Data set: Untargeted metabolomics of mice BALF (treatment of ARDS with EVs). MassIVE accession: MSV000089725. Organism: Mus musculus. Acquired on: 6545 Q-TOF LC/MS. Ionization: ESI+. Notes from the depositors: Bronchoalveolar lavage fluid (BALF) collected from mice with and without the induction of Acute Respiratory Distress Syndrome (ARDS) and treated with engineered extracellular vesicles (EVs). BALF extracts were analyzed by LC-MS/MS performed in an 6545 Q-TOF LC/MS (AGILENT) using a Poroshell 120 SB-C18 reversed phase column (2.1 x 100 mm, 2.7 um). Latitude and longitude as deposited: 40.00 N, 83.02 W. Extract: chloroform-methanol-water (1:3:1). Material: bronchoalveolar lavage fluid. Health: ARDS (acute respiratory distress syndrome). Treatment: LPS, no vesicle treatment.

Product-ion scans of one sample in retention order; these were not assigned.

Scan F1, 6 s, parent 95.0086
95.009:100 76.998:17 75.004:13 92.992:10 76.927:5 64.996:4 62.981:3 60.989:2 75.035:1

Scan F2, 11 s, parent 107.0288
88.953:100 70.980:32 60.985:30 59.007:27 79.946:10 75.003:10 88.985:9 78.986:9 89.017:9 77.016:8

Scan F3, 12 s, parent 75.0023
75.002:100 65.977:30 56.963:17 72.935:5 56.942:4 66.017:1

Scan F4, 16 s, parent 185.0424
136.984:100 138.965:97 148.959:58 166.958:47 120.954:44 122.966:43 88.952:28 104.961:23 154.983:17 166.997:17

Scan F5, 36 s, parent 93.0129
93.013:100 75.002:13 69.971:5 65.000:3 62.990:3 84.958:2

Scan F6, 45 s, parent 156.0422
112.053:100 92.995:45 123.004:39 83.953:29 84.956:28 110.948:25 156.042:24 92.898:17 110.068:14 125.971:7

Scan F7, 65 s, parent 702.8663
226.953:100 362.927:40 90.977:16 158.965:13 430.915:12 294.937:5 295.944:3

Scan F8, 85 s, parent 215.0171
215.019:100 122.007:59 98.918:17 96.925:12 76.003:6 122.031:6

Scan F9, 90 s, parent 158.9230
158.923:100 61.039:15 102.944:9 122.871:1 102.967:1 98.977:1

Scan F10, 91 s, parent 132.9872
132.987:100 90.054:9 114.988:5 101.012:1

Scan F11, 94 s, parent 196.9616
80.948:100 98.984:82 196.961:76 158.996:6

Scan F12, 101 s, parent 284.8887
284.889:100 164.929:32 266.876:24 180.904:4 252.803:3 248.826:3 248.886:3 252.822:1 164.979:1

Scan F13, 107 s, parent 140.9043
82.945:100 140.904:88 80.949:54 97.025:7 123.006:4

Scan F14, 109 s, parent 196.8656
98.984:100 80.948:93 196.864:88 178.915:18 120.965:8 99.039:8 178.867:4 99.101:2

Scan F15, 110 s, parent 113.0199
92.994:100 76.964:98 95.007:82 67.053:78 96.005:55 76.930:55 64.985:36 76.979:16 93.044:3

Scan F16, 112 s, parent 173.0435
100.988:100 56.966:93 136.896:78 136.933:67 116.070:66 173.045:51 83.021:35

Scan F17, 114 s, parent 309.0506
173.012:100 128.987:98 135.003:49 219.018:41 100.991:17 218.933:10 56.966:9 145.017:9 164.978:4 201.008:3

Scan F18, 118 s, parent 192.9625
135.002:100 192.962:79 174.992:25 80.948:16 161.008:6 174.971:4 84.959:2 142.990:2

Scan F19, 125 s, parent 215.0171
136.931:100 122.950:23 84.957:23 137.006:21 191.890:18 136.969:17 98.921:15 168.945:14 140.916:7 82.979:6

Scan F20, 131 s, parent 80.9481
80.948:100 63.007:1 62.050:1

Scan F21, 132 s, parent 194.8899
194.889:100 135.001:11 176.929:11 82.947:7 163.058:5 176.869:2 150.870:2 172.994:1

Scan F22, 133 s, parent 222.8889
222.886:100 164.929:56 204.889:31 186.825:26 213.928:24 190.942:18 204.974:10 186.941:9 204.914:5 190.876:5

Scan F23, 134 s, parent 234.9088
234.910:100 196.974:33 136.933:14 216.940:12 217.089:11 216.906:8 198.889:7 133.966:4 217.150:3 198.856:3

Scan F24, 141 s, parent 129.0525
68.998:100 97.003:27 129.055:23 74.932:17 56.964:17 100.931:5

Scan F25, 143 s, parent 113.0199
95.004:100 84.966:67 76.926:45 76.998:33 68.981:23 62.983:19 75.003:10 95.045:7 94.941:5 84.999:4

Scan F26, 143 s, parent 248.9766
80.948:100 124.991:12 85.031:12 126.969:8 186.991:7 122.976:6 212.999:4 118.920:4 144.981:4 168.985:4

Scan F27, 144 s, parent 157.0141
68.997:100 111.007:48 111.086:30 120.952:24 74.981:20 108.962:19 120.925:18 139.085:12 138.928:10 84.080:10

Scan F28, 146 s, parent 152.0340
59.073:100 58.066:86 96.017:33 141.928:27 86.058:27 104.960:21 53.940:15

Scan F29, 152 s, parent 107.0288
107.027:100 88.953:49 74.932:44 77.017:34 78.955:13 70.986:13 78.996:12 62.962:10 59.008:7 89.040:6

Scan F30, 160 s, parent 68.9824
68.996:100 69.043:47 69.032:39

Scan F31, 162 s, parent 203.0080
203.009:100 170.991:10 185.003:10 170.917:9 171.016:8 164.928:8 82.946:7 80.946:6 186.826:6 156.994:5

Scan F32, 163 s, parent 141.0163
108.974:100 95.005:47 122.941:29 94.963:15 116.931:14 95.044:2

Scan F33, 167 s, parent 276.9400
158.915:100 258.930:62 98.977:51 223.008:39 56.963:38 201.085:36 82.969:33 180.862:29 220.881:28 130.049:28

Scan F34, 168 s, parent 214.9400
136.932:100 166.958:15 140.916:12 168.946:12 114.923:11 84.960:9 123.953:7 142.922:7 196.896:7 101.009:7

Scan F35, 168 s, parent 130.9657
84.960:100 130.965:27 101.005:5 105.932:5 86.097:3 102.943:3

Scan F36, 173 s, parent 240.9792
240.981:100 142.947:26 136.933:18 113.020:12 202.888:6 118.923:5 204.883:5 196.950:3 224.972:2 181.012:1

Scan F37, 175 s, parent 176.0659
84.958:100 176.064:70 56.966:69 124.904:65 104.999:63 116.072:48 84.046:42 88.076:24 135.106:22 113.011:19

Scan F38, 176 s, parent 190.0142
110.913:100 84.961:96 80.946:73 100.991:71 101.996:69 136.931:62 121.952:61 133.948:39 56.964:30 84.046:27

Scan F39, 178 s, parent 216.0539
84.960:100 126.056:43 124.045:26 170.050:23 198.044:23 154.944:20 111.078:18 180.879:13 80.947:13 122.029:11

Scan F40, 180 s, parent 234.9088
234.908:100 226.027:23 189.006:15 199.118:12 218.983:10 225.891:9 136.934:9 202.984:8 216.973:8 216.921:8

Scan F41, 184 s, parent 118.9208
101.008:100 118.921:44 68.981:9 86.963:7 90.989:5 58.953:4 90.980:4 62.982:3 59.062:3 84.961:3

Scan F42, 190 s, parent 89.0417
59.031:100 60.986:15 56.964:15 84.960:13 70.978:9 79.955:7 58.971:6 56.989:5 89.040:4 57.069:3

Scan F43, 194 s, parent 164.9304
164.929:100 132.958:83 132.889:63 146.958:15 84.960:13 135.046:12 147.043:11 114.990:9 88.969:8 86.961:8

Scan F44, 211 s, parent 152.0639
128.985:100 135.936:75 106.065:70 95.011:56 59.074:50 106.036:47 134.057:35 134.094:27 85.945:25 136.039:19

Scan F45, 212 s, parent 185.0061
185.008:100 166.958:73 152.980:71 167.000:27 166.938:13 156.893:10 134.888:8 148.957:7 152.892:6 84.962:4

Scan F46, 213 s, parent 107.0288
107.028:100 74.930:39 77.019:20 88.954:9 56.966:6 105.013:5 62.959:5 59.006:4 78.954:3 75.000:3

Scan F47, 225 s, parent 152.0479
152.048:100 129.954:10 120.876:9 114.968:8 134.888:7 108.072:7 105.965:6 99.966:5 133.978:3 122.967:3

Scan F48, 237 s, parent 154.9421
136.932:100 123.004:90 122.930:49 137.017:17 131.967:12 109.021:10 111.012:9 59.071:9 95.053:7 90.906:5

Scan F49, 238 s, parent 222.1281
222.128:100 141.935:14 152.983:13 126.038:11 204.141:11 61.037:10 84.959:8 121.952:8 177.100:6 80.947:5

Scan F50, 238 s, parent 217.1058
217.105:100 198.983:14 173.937:11 156.951:9 189.902:8 193.962:8 180.942:7 80.947:4 200.949:3 185.026:3

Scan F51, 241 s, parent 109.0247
79.012:100 76.929:45 76.998:43 58.952:43 90.979:20 92.993:19 90.904:15 74.930:12 77.018:10 75.004:10

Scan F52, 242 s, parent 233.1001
233.102:100 215.090:84 136.930:36 182.978:16 196.895:15 201.068:14 148.965:13 190.950:13 68.981:12 196.855:10

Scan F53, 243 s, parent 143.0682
97.103:100 75.001:99 74.931:90 92.948:54 125.006:50 55.936:39 101.110:38 117.008:36 84.959:28 75.033:3

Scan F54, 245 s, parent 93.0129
93.013:100 75.002:25 63.025:4 74.930:3 60.952:3 64.989:2 75.033:1 63.039:1

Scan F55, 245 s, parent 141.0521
70.983:100 89.019:88 76.996:43 79.013:39 109.024:37 76.926:37 80.947:34 104.992:32 71.048:30 90.902:26

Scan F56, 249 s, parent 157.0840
120.954:100 92.899:79 138.951:71 157.085:56 119.012:49 124.006:45 112.988:41 94.983:39 74.931:32 110.990:28

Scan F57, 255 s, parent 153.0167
122.968:100 120.953:69 136.040:47 123.092:44 88.955:34 84.959:32 148.961:28 104.956:27 102.943:27 59.007:24

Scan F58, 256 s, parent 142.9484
74.929:100 73.039:87 92.899:86 110.977:85 108.963:82 61.041:62 84.959:58 60.949:55 78.952:53 136.934:42

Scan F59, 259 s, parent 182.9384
182.940:100 136.932:47 165.049:17 151.037:14 164.919:7 164.971:7 155.905:7 137.152:5 150.937:3 146.938:3

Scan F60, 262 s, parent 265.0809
59.065:100 136.929:69 218.897:68 190.930:52 228.894:46 98.974:43 221.070:36 76.927:35 182.896:29 192.937:26

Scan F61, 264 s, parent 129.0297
129.030:100 97.003:32 100.932:27 84.960:18 109.022:12 112.942:9 114.907:6 110.952:6 85.014:5 84.043:5

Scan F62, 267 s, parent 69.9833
53.589:100 55.581:10

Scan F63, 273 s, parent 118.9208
101.008:100 118.921:69 90.903:17 86.957:13 68.982:13 88.999:11 86.964:9 60.985:5 108.950:5 90.984:5

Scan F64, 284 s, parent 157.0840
74.930:100 124.926:92 84.960:91 92.901:69 52.947:50 157.081:32 96.080:18 92.972:12 138.974:7 122.102:7

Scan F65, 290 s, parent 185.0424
136.984:100 122.968:56 166.996:44 185.041:26 59.073:24 120.954:23 105.013:21 166.956:19 152.981:18 120.933:16

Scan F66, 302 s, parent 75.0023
75.002:100 65.978:65 58.968:28 63.000:18 63.136:7

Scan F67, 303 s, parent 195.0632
195.063:100 177.032:13 185.911:11 162.933:11 162.989:10 84.961:9 149.000:6 68.979:5 130.907:5 149.012:5

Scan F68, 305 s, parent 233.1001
68.023:100 74.930:63 183.921:60 215.090:54 84.958:52 111.044:51 136.931:47 196.986:47 210.879:43 128.988:43

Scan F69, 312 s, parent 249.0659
159.034:100 203.061:75 115.008:73 198.931:63 216.943:38 249.064:22 70.981:20 212.947:19 84.960:15 117.974:14

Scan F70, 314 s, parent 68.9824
68.983:100 69.045:93 69.062:14 69.079:5

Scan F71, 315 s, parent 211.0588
84.960:100 174.879:39 56.965:38 68.983:28 156.956:23 190.940:22 178.956:22 86.955:21 193.023:21 116.993:17

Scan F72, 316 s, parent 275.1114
275.112:100 243.088:27 231.086:22 213.918:16 243.894:16 129.104:11 204.903:11 192.867:10 145.015:9 135.046:8

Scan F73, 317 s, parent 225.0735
225.073:100 192.940:12 193.855:9 192.999:8 183.919:7 192.961:6 191.934:5 196.915:4 111.001:4 197.016:3

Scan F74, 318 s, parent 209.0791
209.080:100 84.960:79 172.932:31 176.965:24 172.957:23 139.887:23 88.954:19 161.035:19 133.023:15 191.044:14

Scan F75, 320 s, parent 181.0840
84.960:100 123.043:63 134.942:38 116.978:22 121.007:20 63.003:18 181.085:16 116.932:16 102.999:12 106.985:11

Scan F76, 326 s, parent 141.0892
76.928:100 71.046:34 109.022:34 96.924:28 121.044:19 95.009:19 67.053:19 56.962:14 80.943:14 84.959:13

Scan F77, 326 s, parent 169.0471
136.931:100 118.921:41 119.008:36 103.014:16 136.974:11 88.998:11 109.013:10 112.993:9 68.979:8 151.004:8

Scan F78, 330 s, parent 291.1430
259.115:100 291.143:36 157.085:24 240.880:19 84.960:12 232.882:8 195.041:6 213.054:6 189.928:6 74.929:6

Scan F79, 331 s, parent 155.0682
123.003:100 155.068:71 136.931:36 122.931:28 137.019:14 90.901:6 118.921:5 98.983:5 119.008:4 136.974:3

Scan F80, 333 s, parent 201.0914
136.931:100 168.955:29 118.921:23 201.088:18 138.911:15 181.021:8 122.952:8 98.097:8 126.968:7 84.957:5

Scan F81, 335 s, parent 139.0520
95.026:100 74.931:94 56.964:80 100.990:55 117.039:37 90.995:25 98.978:23 84.963:21 95.045:17 88.952:17

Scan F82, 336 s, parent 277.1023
189.043:100 233.070:99 145.018:68 277.102:57 226.905:34 259.116:32 198.914:29 220.886:14 84.961:14 187.024:14

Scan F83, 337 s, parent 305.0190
287.129:100 197.012:89 169.016:41 150.971:31 84.997:15 261.133:11 155.004:10 255.920:8 250.904:8 198.995:7

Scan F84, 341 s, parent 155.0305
123.005:100 155.031:69 136.931:31 122.929:24 137.018:10 140.993:8 127.038:7 124.964:5 84.962:3 124.009:2

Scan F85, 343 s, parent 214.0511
151.923:100 136.931:70 140.915:48 152.923:42 84.960:38 133.914:29 178.888:27 144.067:27 181.901:24 58.066:22

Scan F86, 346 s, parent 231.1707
72.080:100 180.974:42 182.935:42 84.961:36 166.958:33 212.949:30 181.972:25 91.053:23 150.965:21 174.898:20

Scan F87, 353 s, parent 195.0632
84.960:100 148.958:15 95.029:11 124.909:10 118.947:10 143.926:10 164.914:9 163.017:8 146.103:8 195.064:8

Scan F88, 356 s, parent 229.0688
229.069:100 136.988:45 134.909:44 197.884:40 84.959:39 164.905:26 136.931:23 86.954:22 178.987:21 174.911:21

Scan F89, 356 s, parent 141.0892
76.929:100 78.985:31 74.928:22 78.967:17 78.998:5

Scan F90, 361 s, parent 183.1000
136.932:100 118.921:69 84.958:41 133.026:26 123.003:24 90.958:20 134.969:20 138.909:19 90.979:19 146.918:16

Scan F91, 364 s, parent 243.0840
243.086:100 224.939:26 84.958:24 163.899:17 138.127:14 192.938:14 212.932:14 206.925:13 192.973:13 211.831:10

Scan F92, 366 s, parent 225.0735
129.054:100 84.959:84 173.911:79 225.075:79 206.894:75 192.942:69 159.002:47 146.916:43 196.997:41 178.956:34

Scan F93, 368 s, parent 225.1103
84.960:100 192.943:53 225.107:45 192.848:37 196.006:37 206.978:35 131.009:33 161.021:25 105.001:25 176.922:24

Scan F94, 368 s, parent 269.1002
269.103:100 204.904:27 181.080:27 250.910:20 214.945:18 211.093:18 250.946:17 239.815:17 237.951:15 193.994:13

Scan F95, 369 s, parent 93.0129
93.013:100 75.002:25 60.950:7 90.996:7 62.991:5 84.960:5 78.959:4 75.033:1 61.027:1

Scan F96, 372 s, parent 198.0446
198.045:100 165.970:9 180.965:5 91.051:3 140.878:3 166.960:3

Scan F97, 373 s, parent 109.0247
109.025:100 76.928:27 79.015:17 90.979:9 86.964:8 107.009:6 58.953:5 88.966:3 79.038:1 59.005:1

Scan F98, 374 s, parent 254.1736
136.074:100 141.088:55 84.958:20 173.912:13 218.168:12 127.974:11 182.901:10 208.929:9 169.942:9 204.887:8

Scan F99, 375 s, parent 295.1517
295.153:100 262.985:33 182.077:25 276.969:21 276.857:16 141.895:13 263.036:9 251.122:8 262.854:8 251.091:7

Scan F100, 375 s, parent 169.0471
119.010:100 136.931:64 118.921:54 103.013:23 133.023:13 76.928:12 109.030:9 90.903:9 102.975:7 108.969:7
